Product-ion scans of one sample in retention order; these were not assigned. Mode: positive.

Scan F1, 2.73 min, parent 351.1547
205.0972 999; 207.1130 500; 190.0864 408; 163.0886 320; 206.1036 284; 187.0867 270; 188.0731 235; 164.0946 207; 191.0850 199; 148.0775 198

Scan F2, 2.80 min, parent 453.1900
453.1862 999; 417.2104 46; 418.2195 9; 241.1069 8; 333.1138 5

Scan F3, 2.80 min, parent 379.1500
379.1489 999; 199.1328 58; 343.1785 18; 202.1090 18; 95.0866 15; 149.1785 14; 81.0705 13; 62.8964 13

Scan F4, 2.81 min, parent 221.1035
199.9967 999; 176.9803 728; 90.9764 390; 174.9846 312; 198.0037 155; 194.9941 138; 72.0814 130; 175.0289 56; 205.1330 43; 181.9875 43

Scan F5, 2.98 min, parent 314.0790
156.0766 999; 158.0066 711; 108.0443 482; 314.0795 443; 157.0807 245; 245.1027 186; 92.0493 179; 220.0175 124; 159.0102 118; 109.0477 116

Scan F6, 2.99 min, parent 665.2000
333.0618 999; 334.0639 151; 355.1268 108; 355.0499 72; 323.1049 69; 184.0755 60; 333.0251 46; 335.0641 42

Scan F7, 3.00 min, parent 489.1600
489.1630 999; 89.0598 120; 133.0874 99; 453.1932 64; 91.9270 25; 146.9004 18; 99.9223 17; 57.9197 13

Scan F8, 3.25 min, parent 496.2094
303.1328 999; 285.1224 542; 243.1120 422; 255.1127 267; 301.1217 172; 304.1417 170; 166.0881 143; 286.1301 140; 184.0746 111; 194.0839 70

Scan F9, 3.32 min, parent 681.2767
299.1378 999; 429.1731 407; 184.0746 195; 300.1464 139; 152.0723 109; 205.0998 95; 209.2400 76; 190.0889 75; 411.1599 69; 421.2646 64

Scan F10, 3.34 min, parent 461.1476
415.1426 999; 341.1062 290; 416.1463 240; 119.0870 98; 131.0031 78; 342.1156 78; 287.0917 72; 149.0135 54; 112.9921 53; 397.1395 51

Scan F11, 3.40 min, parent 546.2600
197.0808 999; 198.0846 183; 335.1892 45; 151.0766 45

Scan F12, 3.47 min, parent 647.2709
264.2680 999; 262.2523 751; 299.1427 530; 313.1163 453; 329.1528 241; 299.1083 163; 263.2592 144; 82.0657 140; 331.1335 135; 271.1098 127

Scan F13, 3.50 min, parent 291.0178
133.0648 999; 160.0603 799; 132.0656 453; 268.0019 389; 55.9347 200; 183.0114 158; 286.0174 142; 210.0003 141; 224.0164 135; 195.1409 123

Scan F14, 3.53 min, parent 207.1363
84.9597 999; 143.9969 522; 102.9702 231; 125.9862 175; 120.9808 103; 207.1389 58; 162.0072 57

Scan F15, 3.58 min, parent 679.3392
192.1020 999; 301.1527 399; 204.1048 314; 184.0760 243; 166.0884 218; 343.1674 110; 220.0990 103; 124.0770 102; 301.1275 87; 264.0877 81

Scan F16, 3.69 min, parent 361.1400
361.1381 999; 202.1095 155; 123.1176 133; 81.0704 111; 253.0771 92; 271.0865 71; 149.0250 69; 109.1023 58; 95.0864 54; 57.0704 52

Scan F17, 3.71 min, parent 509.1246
270.1968 999; 509.1274 981; 121.1013 519; 271.2050 226; 199.1129 205; 184.0753 88; 190.9558 78; 306.8073 74; 214.1744 71; 192.8603 69

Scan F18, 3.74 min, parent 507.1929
443.1409 999; 270.1972 675; 172.9452 371; 213.9724 338; 190.9562 303; 121.1026 296; 195.9620 273; 425.1374 238; 444.1475 161; 407.1276 78

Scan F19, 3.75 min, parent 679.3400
192.1018 999; 184.0762 227; 343.1705 227; 317.1904 204; 166.0878 194; 301.1563 126; 264.0886 100; 193.1074 73; 389.1762 72; 218.0826 66

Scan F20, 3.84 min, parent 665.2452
315.1010 999; 315.1380 947; 188.0707 942; 233.0918 495; 511.1991 283; 333.1075 265; 443.1441 262; 205.0971 237; 529.2087 215; 172.0759 197

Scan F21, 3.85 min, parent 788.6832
184.0734 999; 86.0964 105; 185.0770 102; 124.9999 46

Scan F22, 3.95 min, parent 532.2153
172.9427 999; 445.1568 910; 195.9588 851; 190.9534 761; 213.9693 722; 427.1453 373; 154.9322 264; 415.3040 246; 446.1595 217; 347.1903 108

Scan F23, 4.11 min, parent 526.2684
163.0751 999; 315.2007 630; 149.0615 522; 333.2118 423; 123.0452 186; 504.2683 179; 95.0858 176; 177.0928 146; 413.7445 135; 302.8922 111

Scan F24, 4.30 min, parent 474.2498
119.0855 999; 133.0647 222; 147.0671 196; 135.0823 131; 69.0343 122; 129.0561 99; 123.1177 59; 164.1092 47; 120.0898 45

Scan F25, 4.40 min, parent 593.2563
180.1019 999; 303.1692 361; 181.1054 137; 124.0758 92; 304.1725 84; 344.1717 44; 472.2753 43

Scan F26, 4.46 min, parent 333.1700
333.1666 999; 287.1160 884; 269.1056 165; 288.1245 142; 243.1260 131; 305.1266 107; 261.1418 82; 291.1231 57

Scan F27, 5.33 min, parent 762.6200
184.0734 999; 185.0769 206; 86.0964 108; 186.0778 101; 124.9999 40

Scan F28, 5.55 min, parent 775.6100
184.0734 999; 185.0769 115; 86.0964 101; 124.9999 46

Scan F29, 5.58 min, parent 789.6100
184.0734 999; 185.0769 114; 86.0964 109; 124.9999 46

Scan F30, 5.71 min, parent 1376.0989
146.9818 999; 86.0964 838; 652.6006 321; 653.6061 138; 835.6659 121; 776.5930 100; 184.0731 62; 836.6649 55; 71.0732 48; 87.0996 46

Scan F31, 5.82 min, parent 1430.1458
86.0964 999; 146.9818 919; 652.6008 367; 835.6656 171; 776.5955 153; 653.6066 152; 836.6701 117; 184.0739 79; 651.5989 62; 650.6002 54

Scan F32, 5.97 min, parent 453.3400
187.0366 999; 453.3354 238; 188.0428 97

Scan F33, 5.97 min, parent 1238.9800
361.2322 999; 641.4724 451; 642.4749 316; 362.2357 311; 86.0972 100; 620.5047 81; 325.2164 79; 619.4948 69; 339.2523 55; 146.9834 42

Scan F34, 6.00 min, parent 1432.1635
86.0965 999; 146.9818 892; 652.6005 448; 835.6664 164; 653.6037 159; 776.5906 135; 836.6709 76; 651.5925 75; 71.0731 69; 777.6037 61

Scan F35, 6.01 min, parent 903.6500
184.0734 999; 86.0964 310; 146.9819 229; 185.0772 81; 652.6005 73; 125.0012 49; 776.6122 44

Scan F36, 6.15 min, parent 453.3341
187.0367 999; 453.3337 451; 188.0405 120

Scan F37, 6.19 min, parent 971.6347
86.0964 999; 146.9821 981; 652.6153 425; 653.6113 182; 776.6044 151; 722.9269 108; 670.2045 105; 482.3826 103; 412.4185 90; 645.1718 89

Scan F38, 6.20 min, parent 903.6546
184.0733 999; 86.0964 507; 146.9818 434; 652.5980 191; 653.6128 88; 185.0788 85; 125.0010 59; 71.0737 56

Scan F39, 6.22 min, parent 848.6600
184.0733 999; 86.0964 259; 146.9818 174; 185.0766 43; 125.0012 43

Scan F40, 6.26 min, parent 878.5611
184.0733 999; 146.9817 271; 86.0964 220; 185.0765 52

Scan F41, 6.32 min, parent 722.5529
184.0733 999; 722.5520 568; 185.0767 192; 86.0972 90; 519.2643 50; 87.0446 45

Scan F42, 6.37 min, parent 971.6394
86.0963 999; 146.9818 902; 653.6108 259; 652.6069 144; 264.2713 125; 776.6035 111; 835.6797 85; 918.1471 80; 892.0789 78; 497.2853 70

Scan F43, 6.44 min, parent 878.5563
184.0733 999; 146.9817 446; 86.0964 276; 185.0766 54

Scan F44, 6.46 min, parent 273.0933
273.0937 999; 150.1039 34; 106.0873 19; 87.0446 15; 244.1200 14; 264.8264 14; 137.9983 14; 66.0625 11; 54.9515 10

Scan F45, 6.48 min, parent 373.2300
327.2253 999; 90.9766 985; 328.2331 156; 238.1498 76; 284.9260 75; 82.0367 64; 51.0813 55; 54.9094 47

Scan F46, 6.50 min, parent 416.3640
151.0752 999; 416.3642 719; 191.1065 343; 150.0672 312; 152.0820 171; 289.9463 43; 152.0690 42; 192.1123 42; 71.0862 40

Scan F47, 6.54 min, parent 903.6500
184.0732 999; 86.0964 618; 146.9816 554; 652.5988 250; 653.6100 114; 776.6053 74; 835.6833 72; 71.0736 65

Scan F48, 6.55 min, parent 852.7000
184.0734 999; 86.0964 235; 146.9818 143; 185.0768 85

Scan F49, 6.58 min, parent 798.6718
184.0733 999; 264.2678 319; 86.0963 128; 265.2711 57; 125.0000 49; 185.0767 46; 146.9817 42; 250.2520 41

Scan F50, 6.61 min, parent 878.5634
184.0733 999; 146.9817 475; 86.0964 269; 185.0772 56; 124.9998 42

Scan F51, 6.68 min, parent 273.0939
273.0938 999; 150.1044 29; 87.0445 23; 106.0867 16; 208.7862 14; 177.0052 14

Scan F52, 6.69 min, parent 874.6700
184.0733 999; 86.0964 326; 146.9816 284; 125.0017 50; 624.5810 47; 71.0863 43

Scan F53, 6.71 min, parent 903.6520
184.0734 999; 86.0964 755; 146.9817 742; 652.5996 305; 776.6025 117; 653.6177 113; 185.0782 64; 69.0705 41

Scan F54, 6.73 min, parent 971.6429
146.9817 999; 86.0963 984; 652.6031 469; 653.6134 118; 776.6066 85; 777.6002 77; 768.5933 73; 184.0749 68; 150.0307 66; 951.8024 64

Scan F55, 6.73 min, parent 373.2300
90.9766 999; 327.2271 742; 328.2349 262; 92.9426 58; 50.9606 48

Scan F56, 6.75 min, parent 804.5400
184.0733 999; 86.0972 160; 146.9818 138; 125.0013 57; 185.0793 54

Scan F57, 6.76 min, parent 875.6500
184.0733 999; 86.0964 301; 146.9817 286; 624.5809 53; 626.5931 46; 125.0014 43

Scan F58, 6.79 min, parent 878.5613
184.0733 999; 146.9817 401; 86.0964 270; 185.0770 55; 124.9998 51

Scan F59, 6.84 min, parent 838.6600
184.0734 999; 146.9818 646; 86.0964 544; 654.6237 111; 87.1002 67; 655.4923 63

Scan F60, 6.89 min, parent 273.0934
273.0938 999; 87.0445 30; 150.1035 20; 256.2665 16; 106.0868 15; 189.1912 14; 104.9214 14; 185.1907 14; 59.9015 14; 65.9263 13

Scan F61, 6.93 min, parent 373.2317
90.9766 999; 327.2264 892; 328.2329 119; 91.9230 72; 289.6834 66; 364.8433 58; 267.7610 55

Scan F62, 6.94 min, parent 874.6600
184.0733 999; 86.0964 344; 146.9817 313; 624.5699 91; 57.0705 47; 125.0012 42

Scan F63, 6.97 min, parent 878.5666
184.0733 999; 146.9817 610; 86.0964 341; 185.0768 68; 95.0854 49; 810.5941 46

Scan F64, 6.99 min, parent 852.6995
184.0734 999; 86.0964 240; 146.9815 159; 185.0791 60

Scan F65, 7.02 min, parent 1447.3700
91.0572 999; 86.0972 423; 146.9836 357; 299.0661 348; 355.0740 333; 285.0114 176; 300.0656 172; 361.0325 161; 360.0325 150; 73.0475 137

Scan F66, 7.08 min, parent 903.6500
184.0733 999; 86.0964 863; 146.9818 736; 652.5965 257; 776.5958 156; 653.6027 149; 777.6098 90; 835.6827 45; 69.0705 42

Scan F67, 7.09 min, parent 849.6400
184.0733 999; 86.0964 316; 146.9818 242; 185.0769 62

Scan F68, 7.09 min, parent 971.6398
86.0964 999; 146.9818 796; 652.5967 317; 653.6172 196; 776.6060 158; 835.6700 64; 71.0736 54; 184.0752 52; 777.6007 51; 57.0706 48

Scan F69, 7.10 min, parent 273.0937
273.0937 999; 150.1038 41; 256.2682 14; 90.9771 12

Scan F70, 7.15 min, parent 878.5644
184.0733 999; 146.9817 510; 86.0964 348; 185.0766 56; 125.0002 46; 627.5421 46

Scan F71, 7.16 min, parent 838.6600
184.0733 999; 146.9818 628; 86.0964 484; 654.6137 108; 87.1006 73; 125.0015 59; 655.6291 56; 185.0784 43

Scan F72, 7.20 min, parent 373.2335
327.2259 999; 90.9765 992; 328.2341 109; 184.0763 84; 243.2371 63; 57.8937 51

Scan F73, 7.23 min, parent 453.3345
187.0364 999; 453.3343 226; 188.0429 103; 413.2727 47

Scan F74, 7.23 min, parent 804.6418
184.0733 999; 86.0964 192; 804.6373 164; 146.9817 152; 185.0781 44

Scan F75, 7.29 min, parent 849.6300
184.0733 999; 86.0963 334; 146.9817 261; 185.0764 75; 125.0012 45

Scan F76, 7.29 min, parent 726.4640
685.4348 999; 686.4390 706; 184.0760 121; 687.4493 64

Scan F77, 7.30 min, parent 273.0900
273.0936 999; 150.1041 25; 87.0445 23; 106.0869 16; 88.0765 14; 163.9055 12; 237.2573 11; 93.8643 11; 86.0605 11; 123.0232 11

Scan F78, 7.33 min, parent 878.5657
184.0733 999; 146.9817 557; 86.0964 340; 185.0771 56; 810.6190 46; 627.5457 43

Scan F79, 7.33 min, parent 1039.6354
86.0965 999; 146.9818 978; 652.6145 404; 653.6139 126; 835.6672 112; 541.0007 92; 776.6019 91; 500.3405 91; 784.3034 82

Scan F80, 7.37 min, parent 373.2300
90.9765 999; 327.2262 851; 328.2359 296; 184.0755 107; 261.7749 65; 87.0212 61; 65.9561 59; 56.9348 48

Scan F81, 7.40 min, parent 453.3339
187.0367 999; 453.3346 257; 188.0428 113; 413.2693 42

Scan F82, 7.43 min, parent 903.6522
184.0733 999; 146.9818 894; 86.0963 858; 652.6002 392; 776.5974 165; 653.6138 148; 835.6830 110; 777.6033 48; 836.6841 46; 95.0861 45

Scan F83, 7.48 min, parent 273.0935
273.0938 999; 150.1040 19; 87.0445 18; 214.0948 11; 88.0761 10; 183.9962 10

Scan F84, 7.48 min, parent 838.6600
184.0734 999; 146.9817 509; 86.0964 497; 654.6086 119; 655.6257 69; 125.0009 49

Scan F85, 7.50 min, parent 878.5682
184.0733 999; 146.9817 542; 86.0964 324; 185.0773 65; 124.9997 47; 627.5442 47

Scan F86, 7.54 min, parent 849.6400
184.0734 999; 86.0964 369; 146.9819 253; 125.0010 65; 185.0790 58

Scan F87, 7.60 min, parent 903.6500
86.0964 999; 184.0733 990; 146.9817 883; 652.6000 336; 653.6026 218; 776.6068 143; 71.0735 49; 83.0860 48; 777.6071 47; 835.6833 45

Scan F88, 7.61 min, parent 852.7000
184.0734 999; 86.0964 165; 146.9817 152; 185.0794 60

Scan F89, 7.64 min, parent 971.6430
86.0964 999; 146.9818 842; 264.2682 565; 652.5961 442; 653.6008 206; 776.6067 180; 835.6786 115; 184.0755 66; 71.0736 62; 836.6790 62

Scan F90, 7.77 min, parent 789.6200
184.0734 999; 185.0769 119; 86.0964 105; 124.9999 49

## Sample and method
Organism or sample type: Homo sapiens
Acquired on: Q Exactive
Preparation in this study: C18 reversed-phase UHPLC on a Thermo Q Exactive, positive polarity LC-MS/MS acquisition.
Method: C18 RP-UHPLC, positive mode, Q Exactive
Material: blood plasma
Dataset: ONR HumanStudy
Accession: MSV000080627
